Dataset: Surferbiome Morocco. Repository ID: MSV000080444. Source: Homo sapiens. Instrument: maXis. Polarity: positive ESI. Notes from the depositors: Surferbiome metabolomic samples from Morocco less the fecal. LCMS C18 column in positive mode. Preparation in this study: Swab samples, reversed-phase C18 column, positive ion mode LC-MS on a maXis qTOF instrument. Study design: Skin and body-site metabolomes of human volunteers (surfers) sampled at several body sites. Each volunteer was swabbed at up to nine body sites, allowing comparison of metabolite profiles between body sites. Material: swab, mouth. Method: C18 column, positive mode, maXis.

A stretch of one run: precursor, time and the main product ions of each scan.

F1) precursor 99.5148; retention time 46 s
Large, >40%	87.006
Medium, 10-40%	97.012; 96.012; 88.007; 78.002
Small, <10%	98.007; 90.946; 90.009; 89.006; 82.996

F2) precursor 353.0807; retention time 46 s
Large, >40%	353.080
Medium, 10-40%	329.165; 308.804; 307.921; 290.913; 285.937; 285.799; 267.914; 248.782; 234.828; 232.894; 228.862; 220.006; 218.866; 181.116; 177.165; 126.944; 115.112

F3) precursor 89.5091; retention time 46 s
Large, >40%	87.007
Medium, 10-40%	78.001
Small, <10%	88.008; 86.009

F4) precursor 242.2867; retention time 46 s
Large, >40%	242.289
Medium, 10-40%	229.018; 224.001; 223.169; 223.068; 218.993; 218.014; 213.991; 201.072; 196.978; 157.021; 127.009; 123.989; 123.086; 108.047; 101.060; 97.066; 84.081

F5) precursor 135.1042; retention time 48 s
Large, >40%	135.104; 89.063
Medium, 10-40%	133.033; 117.098; 115.964; 91.057; 83.877
Small, <10%	130.149; 107.074

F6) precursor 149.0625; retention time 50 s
Large, >40%	149.062
Medium, 10-40%	105.035
Small, <10%	132.006; 131.071; 130.051; 120.844; 116.973; 113.060; 108.070; 108.035; 106.077; 106.038; 105.082; 103.058; 100.852; 95.086; 84.048

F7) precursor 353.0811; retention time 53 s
Large, >40%	353.078; 335.008; 299.155; 258.082; 252.057; 222.086; 195.065; 192.071; 183.106; 181.094; 178.074; 176.132; 160.054; 146.117; 142.130; 125.072; 114.093; 113.027

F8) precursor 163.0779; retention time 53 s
Large, >40%	163.078
Medium, 10-40%	149.987; 145.091; 145.055; 144.086; 140.992; 140.010; 127.084; 120.083; 120.052; 105.036; 99.113
Small, <10%	161.052; 141.016; 123.114; 123.085; 121.963; 102.056

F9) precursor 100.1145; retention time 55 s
Large, >40%	100.115; 79.021
Medium, 10-40%	83.089; 83.051

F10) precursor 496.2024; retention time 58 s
Large, >40%	337.106
Medium, 10-40%	338.111; 185.084
Small, <10%	365.139; 347.136; 341.174; 337.177; 317.130; 299.113; 283.093; 250.079; 230.057; 227.107; 181.083; 180.089; 167.070; 145.050; 120.083

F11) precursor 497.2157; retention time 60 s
Large, >40%	337.107
Medium, 10-40%	365.136; 338.108; 317.118; 185.082
Small, <10%	281.095; 265.055; 251.096; 234.094; 229.096; 209.082; 186.088; 179.112; 168.077; 167.070; 157.083; 154.064; 133.047

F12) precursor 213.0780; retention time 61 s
Large, >40%	213.078; 195.133; 195.069; 195.024; 183.063; 177.093; 168.076; 167.106; 153.099; 153.058; 151.042; 150.066; 135.053; 125.992; 114.091
Medium, 10-40%	187.035; 137.031; 99.044

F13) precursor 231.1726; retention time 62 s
Large, >40%	231.172; 213.076; 114.092
Medium, 10-40%	223.095; 223.065; 207.038; 195.091; 181.115; 171.095; 167.070; 159.005; 155.086; 137.062; 125.096; 109.070; 107.055; 106.040; 86.103

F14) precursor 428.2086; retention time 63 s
Large, >40%	114.093
Medium, 10-40%	385.079; 296.787; 284.973; 267.095; 231.174; 230.099; 225.112; 223.092; 205.103; 199.062; 183.107; 163.079; 151.070; 149.064; 115.093; 105.999; 95.086

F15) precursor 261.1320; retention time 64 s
Large, >40%	261.134; 242.043; 239.090; 227.132; 225.156; 207.132; 189.958; 189.058; 181.097; 180.095; 171.090; 167.112; 155.126; 135.081; 125.100; 112.078; 95.053; 90.058

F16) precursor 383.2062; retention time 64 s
Large, >40%	223.097; 183.101
Medium, 10-40%	364.175; 337.078; 301.127; 293.108; 280.997; 267.066; 230.055; 229.034; 225.113; 223.065; 222.069; 221.063; 211.076; 184.132; 181.105; 162.111

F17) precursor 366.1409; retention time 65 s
Large, >40%	366.144; 347.200; 334.790; 224.091; 223.119; 223.051; 213.124; 209.084; 205.099; 195.141; 188.072; 183.102; 183.039; 167.074; 158.084; 157.085; 153.076; 120.083

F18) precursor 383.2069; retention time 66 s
Large, >40%	225.113; 223.097; 184.108; 183.103
Medium, 10-40%	381.111; 289.048; 270.063; 263.127; 224.098; 223.995; 217.143; 208.135; 197.086; 189.077; 183.074; 173.150; 171.082; 128.041

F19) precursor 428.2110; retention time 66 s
Large, >40%	114.094
Medium, 10-40%	399.699; 381.158; 297.049; 267.089; 251.092; 242.038; 229.118; 227.109; 225.110; 213.074; 191.089; 183.149; 163.079; 155.111; 149.062; 120.081; 114.122

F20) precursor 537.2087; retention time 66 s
Large, >40%	337.106
Medium, 10-40%	379.181; 365.141; 360.123; 351.078; 338.116; 318.137; 303.891; 257.074; 227.130; 225.111; 223.107; 220.174; 205.093; 193.111; 179.115; 168.066; 126.056

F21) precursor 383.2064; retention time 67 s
Large, >40%	225.112; 223.098; 183.102
Medium, 10-40%	381.153; 364.189; 287.040; 286.102; 247.070; 224.102; 223.151; 221.077; 205.104; 203.180; 183.128; 145.057; 139.120; 114.858; 109.104

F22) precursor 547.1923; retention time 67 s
Large, >40%	337.107
Medium, 10-40%	383.104; 372.138; 338.114; 331.079; 316.130; 311.148; 302.033; 269.093; 253.046; 233.125; 233.082; 232.212; 209.002; 205.097; 169.101; 160.996; 157.088

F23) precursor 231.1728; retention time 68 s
Large, >40%	231.171; 215.045; 213.099; 212.111; 198.118; 185.084; 175.080; 167.070; 156.078; 153.063; 152.079; 143.108; 133.100; 130.126; 125.063; 114.097; 107.944; 86.098

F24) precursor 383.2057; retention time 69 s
Large, >40%	225.112; 223.096; 183.101
Medium, 10-40%	304.130; 224.100; 223.126; 221.039; 184.087; 181.085
Small, <10%	309.118; 241.997; 232.066; 206.074; 196.075; 135.903; 120.080; 99.046; 97.066

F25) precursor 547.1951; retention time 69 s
Large, >40%	337.107
Medium, 10-40%	407.050; 360.179; 339.114; 338.109; 294.129; 279.124; 251.111; 233.080; 232.006; 205.100; 188.072; 187.021; 168.076; 116.074
Small, <10%	241.144; 234.078; 213.128

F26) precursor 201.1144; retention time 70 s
Large, >40%	201.118; 199.067; 185.080; 184.108; 183.106; 183.084; 156.018; 149.060; 125.061; 123.083; 100.049
Medium, 10-40%	182.101; 172.095; 167.072; 154.098; 127.114; 99.048; 97.101

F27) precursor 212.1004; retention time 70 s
Large, >40%	149.062
Medium, 10-40%	212.101; 195.101; 168.089; 150.064; 106.041; 105.036
Small, <10%	195.069; 181.086; 179.051; 167.155; 149.088; 137.057; 132.028; 125.094; 125.062; 121.065; 109.108

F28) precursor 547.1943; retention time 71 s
Large, >40%	337.107
Medium, 10-40%	501.209; 387.159; 373.107; 340.132; 338.109; 337.152; 318.991; 315.123; 289.095; 283.157; 233.081; 205.104; 195.063; 189.071; 188.071
Small, <10%	429.150; 371.150

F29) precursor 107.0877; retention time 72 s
Large, >40%	107.087; 88.934
Medium, 10-40%	89.059

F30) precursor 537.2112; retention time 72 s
Large, >40%	337.107
Medium, 10-40%	379.181; 365.134; 354.105; 338.108; 337.732; 316.812; 225.113; 223.098; 221.015; 205.069; 199.067; 159.981; 149.072
Small, <10%	514.126; 398.139; 338.261; 180.092

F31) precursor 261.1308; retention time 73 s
Large, >40%	261.132; 207.138; 207.106; 181.054
Medium, 10-40%	245.121; 243.188; 228.060; 227.167; 209.116; 190.970; 179.069; 155.074; 143.110; 140.905; 127.077; 125.056; 114.058; 99.044

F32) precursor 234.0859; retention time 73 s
Large, >40%	234.082; 212.039; 197.053; 193.061; 189.038; 184.062; 178.092; 160.994; 157.073; 143.113; 139.080; 137.062; 127.051; 121.063; 114.097; 114.059; 81.038; 80.946

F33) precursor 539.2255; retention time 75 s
Large, >40%	337.106
Medium, 10-40%	338.110; 225.113
Small, <10%	381.095; 339.119; 337.786; 322.066; 260.092; 248.105; 236.228; 232.955; 227.088; 226.109; 223.104; 218.146; 216.122; 211.775; 149.060

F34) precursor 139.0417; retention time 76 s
Large, >40%	139.042; 111.047; 93.035
Medium, 10-40%	125.965; 121.078; 121.030; 120.043; 114.973; 112.074; 98.985; 97.992; 97.070; 96.056; 94.092

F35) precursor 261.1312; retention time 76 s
Large, >40%	261.133
Medium, 10-40%	245.101; 227.055; 224.162; 209.114; 202.128; 183.103; 182.088; 180.918; 144.113; 143.112; 141.061; 128.019; 112.090; 111.047; 99.084; 95.088; 91.059

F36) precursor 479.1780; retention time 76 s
Large, >40%	365.140; 317.120; 299.126; 227.091; 219.069; 185.085
Medium, 10-40%	463.120; 373.113; 263.092; 261.112; 236.078; 209.089; 194.063; 184.059; 173.074; 163.066; 133.049; 105.035

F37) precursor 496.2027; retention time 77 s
Large, >40%	337.107
Medium, 10-40%	338.112; 227.094; 185.083
Small, <10%	365.138; 347.132; 339.115; 317.120; 281.106; 281.045; 253.139; 241.055; 211.131; 186.089; 184.934; 181.084; 153.055; 141.070

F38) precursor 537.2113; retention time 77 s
Large, >40%	337.108
Medium, 10-40%	365.143; 338.112; 225.110
Small, <10%	452.145; 421.121; 417.141; 400.085; 378.218; 377.051; 317.223; 293.203; 267.154; 226.114; 224.097; 222.113; 185.083; 84.050

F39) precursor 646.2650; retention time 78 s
Large, >40%	315.127; 149.062
Medium, 10-40%	555.187; 443.082; 368.970; 337.106; 333.177; 332.148; 327.124; 316.129; 271.060; 263.066; 222.060; 177.056; 162.871; 151.062; 150.066; 116.891

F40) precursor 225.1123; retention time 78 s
Large, >40%	225.113
Medium, 10-40%	209.120; 202.088; 201.089; 198.137; 183.039; 180.140; 171.001; 167.108; 157.008; 155.074; 151.075; 131.976; 127.118; 114.095; 111.091; 107.086; 105.036

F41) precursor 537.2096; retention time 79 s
Large, >40%	337.106
Medium, 10-40%	338.112; 225.114
Small, <10%	522.226; 521.254; 411.130; 378.040; 374.177; 366.146; 365.135; 353.086; 317.205; 282.141; 225.154; 212.097; 212.062; 209.019; 129.067

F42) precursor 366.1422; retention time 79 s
Large, >40%	366.139; 182.058
Medium, 10-40%	351.242; 313.157; 276.137; 271.099; 260.977; 237.868; 212.076; 209.078; 207.072; 197.059; 190.073; 181.083; 154.127; 147.121; 125.063; 91.048

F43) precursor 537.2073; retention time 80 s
Large, >40%	337.107
Medium, 10-40%	365.141; 353.073; 338.114; 225.110; 223.092; 185.119
Small, <10%	445.247; 381.095; 339.165; 315.119; 290.052; 275.087; 262.089; 243.099; 224.098; 206.098; 135.107

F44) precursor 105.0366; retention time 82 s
Large, >40%	105.036; 88.023
Medium, 10-40%	77.013

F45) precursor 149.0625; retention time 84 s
Large, >40%	149.063
Medium, 10-40%	105.036
Small, <10%	143.036; 132.067; 132.006; 131.084; 125.029; 123.039; 115.078; 114.088; 111.012; 108.088; 90.047; 84.962; 76.971

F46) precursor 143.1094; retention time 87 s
Large, >40%	143.108; 125.098
Medium, 10-40%	126.157; 126.131; 125.988; 109.107; 107.109; 107.086; 99.087; 98.106; 97.971; 97.104; 88.932; 84.967
Small, <10%	126.098; 125.065; 100.048; 98.069

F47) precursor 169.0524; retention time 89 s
Large, >40%	169.053; 141.055
Medium, 10-40%	153.090; 151.079; 150.089; 148.048; 143.115; 142.067; 141.077; 139.016; 138.043; 137.971; 126.107; 126.036; 121.036; 109.067; 107.089; 107.049

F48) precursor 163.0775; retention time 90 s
Large, >40%	163.079; 105.035
Medium, 10-40%	149.051; 147.073; 146.062; 145.084; 145.071; 139.983; 127.080; 123.085; 117.005; 106.036; 99.081; 90.951; 84.962
Small, <10%	139.894; 117.087

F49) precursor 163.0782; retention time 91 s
Large, >40%	163.079; 105.036
Medium, 10-40%	152.054; 149.049; 138.043; 138.017; 131.080; 127.074; 122.991; 119.052; 118.065; 117.094; 99.083; 96.079; 85.037; 80.948
Small, <10%	106.032

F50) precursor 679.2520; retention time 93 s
Large, >40%	365.137; 337.103
Medium, 10-40%	425.183; 366.142; 365.182; 338.111
Small, <10%	677.234; 646.946; 601.164; 507.172; 380.141; 337.071; 330.075; 271.279; 259.028; 217.199; 195.077; 115.039

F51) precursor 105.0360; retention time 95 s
Large, >40%	105.037
Medium, 10-40%	92.430
Small, <10%	102.758

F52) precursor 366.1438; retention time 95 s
Large, >40%	366.142; 167.073
Medium, 10-40%	364.205; 351.167; 344.003; 310.230; 281.097; 257.074; 254.081; 238.113; 215.089; 209.088; 195.121; 194.120; 193.061; 183.100; 180.068; 175.130

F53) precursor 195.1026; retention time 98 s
Large, >40%	195.099; 179.070; 93.069
Medium, 10-40%	190.087; 179.160; 177.962; 177.053; 176.026; 154.122; 151.048; 145.036; 136.072; 134.104; 133.104; 109.066; 107.053; 105.035; 99.081

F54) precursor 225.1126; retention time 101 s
Large, >40%	225.114
Medium, 10-40%	207.142; 207.103; 207.078; 190.166; 189.129; 183.106; 179.141; 148.111; 127.116; 123.084; 120.080; 119.039; 113.044; 111.080; 107.095; 95.088; 83.053

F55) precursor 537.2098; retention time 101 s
Large, >40%	337.108
Medium, 10-40%	338.111; 225.113
Small, <10%	405.170; 382.136; 375.108; 365.132; 339.118; 337.152; 335.099; 323.164; 223.095; 188.132; 185.083; 171.064; 167.108; 123.048; 99.085

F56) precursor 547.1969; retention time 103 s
Large, >40%	337.109
Medium, 10-40%	365.138; 338.113; 233.082; 188.124
Small, <10%	409.070; 374.174; 347.067; 335.977; 321.122; 313.158; 239.090; 229.115; 227.100; 221.087; 211.065; 197.123; 97.033

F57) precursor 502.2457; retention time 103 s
Large, >40%	310.171; 189.135; 188.131; 115.118
Medium, 10-40%	349.159; 337.106; 316.176; 305.084; 303.143; 265.091; 259.071; 211.076; 207.064; 158.121; 142.128; 137.062; 133.159; 112.043

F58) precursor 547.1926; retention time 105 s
Large, >40%	337.106
Medium, 10-40%	339.113; 338.110; 303.173; 233.080; 149.062
Small, <10%	365.144; 359.120; 333.162; 305.195; 295.163; 295.105; 285.134; 270.075; 268.124; 234.089; 231.059; 211.064

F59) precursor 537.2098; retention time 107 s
Large, >40%	337.108
Medium, 10-40%	338.109; 225.113
Small, <10%	290.144; 223.095; 149.061

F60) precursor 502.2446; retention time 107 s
Large, >40%	188.132; 185.079; 149.061; 142.127
Medium, 10-40%	465.038; 447.936; 442.236; 424.145; 300.168; 298.100; 292.089; 271.201; 269.070; 244.076; 225.116; 225.082; 163.063; 131.041

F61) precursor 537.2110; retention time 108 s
Large, >40%	337.108
Medium, 10-40%	338.112; 225.111
Small, <10%	365.130; 339.114; 337.159; 335.106; 307.111; 291.086; 273.132; 227.094; 223.097; 216.265; 189.099; 178.076; 163.084; 149.061; 115.044

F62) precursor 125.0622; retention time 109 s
Large, >40%	125.064; 107.089; 84.963
Medium, 10-40%	97.068; 96.093; 81.077; 81.039

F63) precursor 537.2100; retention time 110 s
Large, >40%	337.107
Medium, 10-40%	338.109; 225.114
Small, <10%	447.701; 348.657; 339.114; 337.148; 283.162; 263.140; 245.090; 223.136; 223.097; 221.089; 207.101; 189.115; 188.127; 150.075; 116.069

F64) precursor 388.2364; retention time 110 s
Large, >40%	188.130
Medium, 10-40%	299.100; 292.138; 290.182; 263.072; 257.033; 254.146; 224.098; 223.136; 223.098; 214.119; 203.090; 201.114; 188.163; 183.105; 125.989; 115.076; 76.075

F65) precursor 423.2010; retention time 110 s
Large, >40%	225.112; 223.096
Medium, 10-40%	331.105; 265.149; 233.140; 227.097; 225.078; 224.132; 224.096; 223.128; 213.124; 192.093; 188.133; 180.991; 167.117; 163.061; 139.040
Small, <10%	208.103

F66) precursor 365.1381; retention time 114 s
Large, >40%	365.138
Medium, 10-40%	363.166; 345.130; 321.136; 277.876; 167.074; 167.034; 132.104
Small, <10%	338.199; 301.109; 233.076; 207.058; 167.142; 166.085; 165.024; 155.108; 116.046; 99.984

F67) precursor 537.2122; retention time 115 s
Large, >40%	337.105
Medium, 10-40%	535.229; 441.117; 338.111; 337.154; 90.055
Small, <10%	502.607; 458.753; 458.285; 339.165; 311.141; 277.088; 271.083; 260.277; 155.081; 139.117; 109.029; 84.048

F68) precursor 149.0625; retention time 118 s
Large, >40%	149.062
Medium, 10-40%	105.035
Small, <10%	144.981; 131.978; 131.112; 131.089; 130.096; 130.053; 124.084; 123.079; 120.085; 112.091; 108.987; 106.044

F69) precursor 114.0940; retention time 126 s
Large, >40%	114.094
Medium, 10-40%	97.067; 77.977
Small, <10%	96.087; 96.046; 85.072

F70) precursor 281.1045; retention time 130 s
Large, >40%	281.101; 268.074; 263.093; 256.084; 185.087; 167.081; 127.037; 93.075
Medium, 10-40%	259.067; 239.130; 232.062; 219.101; 207.104; 194.167; 172.087; 153.063; 98.976; 97.100

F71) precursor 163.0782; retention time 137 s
Large, >40%	163.080; 105.034
Medium, 10-40%	160.059; 152.061; 149.053; 139.979; 133.063; 127.044; 121.095; 105.070; 101.917; 86.098
Small, <10%	151.850; 139.084

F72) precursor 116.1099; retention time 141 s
Large, >40%	116.109
Small, <10%	114.089; 89.082; 88.074

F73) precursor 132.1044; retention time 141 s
Large, >40%	132.105
Medium, 10-40%	113.101; 113.030; 103.056; 86.097; 76.034
Small, <10%	114.918; 97.103

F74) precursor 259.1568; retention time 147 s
Large, >40%	243.125; 241.145; 223.132; 223.098; 207.140; 207.106; 205.123; 205.092; 183.104; 174.082; 146.046; 141.092; 139.077
Medium, 10-40%	225.115; 181.122; 161.097; 152.066; 149.095
